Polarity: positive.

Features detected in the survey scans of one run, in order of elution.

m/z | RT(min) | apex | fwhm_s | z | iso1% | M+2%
852.544 | 7.61 | 2.6e1 | 3 | - | - | -
376.292 | 7.61 | 2.2e1 | 4 | - | - | -
139.989 | 7.61 | 1.6e1 | 4 | - | - | -
301.250 | 7.62 | 6.6e1 | 4 | - | - | -
257.227 | 7.62 | 4.9e1 | 6 | - | - | -
159.116 | 7.62 | 3.6e1 | 6 | - | - | -
593.247 | 7.63 | 1.9e1 | 5 | - | - | -
309.164 | 7.64 | 4.9e1 | 4 | - | - | -
165.120 | 7.64 | 2.4e1 | 4 | - | - | -
143.960 | 7.64 | 1.4e1 | 5 | - | - | -
169.970 | 7.64 | 1.4e1 | 4 | - | - | -
269.177 | 7.65 | 4.7e1 | 4 | - | - | -
112.960 | 7.66 | 2.0e1 | 3 | - | - | -
110.015 | 7.66 | 1.7e1 | 7 | - | - | -
598.310 | 7.67 | 3.3e1 | 4 | - | - | -
600.293 | 7.67 | 2.8e1 | 5 | - | - | -
427.197 | 7.68 | 2.1e1 | 4 | - | - | -
167.141 | 7.69 | 2.2e1 | 4 | - | - | -
761.295 | 7.70 | 3.2e1 | 2 | - | - | -
107.087 | 7.70 | 2.0e1 | 5 | - | - | -
149.132 | 7.70 | 1.6e1 | 3 | - | - | -
119.083 | 7.70 | 7.4e1 | 5 | - | - | -
452.218 | 7.70 | 7.2e1 | 3 | - | - | -
750.295 | 7.70 | 7.0e1 | 4 | - | - | -
135.114 | 7.70 | 6.6e1 | 4 | - | - | -
133.100 | 7.70 | 6.3e1 | 5 | - | - | -
480.229 | 7.70 | 6.2e1 | 4 | - | - | -
105.068 | 7.70 | 3.9e1 | 4 | - | - | -
467.273 | 7.70 | 2.7e1 | 4 | - | - | -
215.165 | 7.70 | 2.5e1 | 3 | - | - | -
123.079 | 7.70 | 2.0e1 | 4 | - | - | -
109.102 | 7.70 | 2.0e1 | 4 | - | - | -
137.094 | 7.70 | 1.7e1 | 3 | - | - | -
537.133 | 7.70 | 1.6e1 | 4 | - | - | -
137.132 | 7.71 | 7.7e1 | 4 | - | - | -
748.298 | 7.71 | 1.3e1 | 5 | - | - | -
107.084 | 7.72 | 1.8e1 | 7 | - | - | -
239.061 | 7.73 | 2.9e1 | 3 | - | - | -
157.078 | 7.74 | 1.3e1 | 7 | - | - | -
110.014 | 7.76 | 2.2e1 | 4 | - | - | -
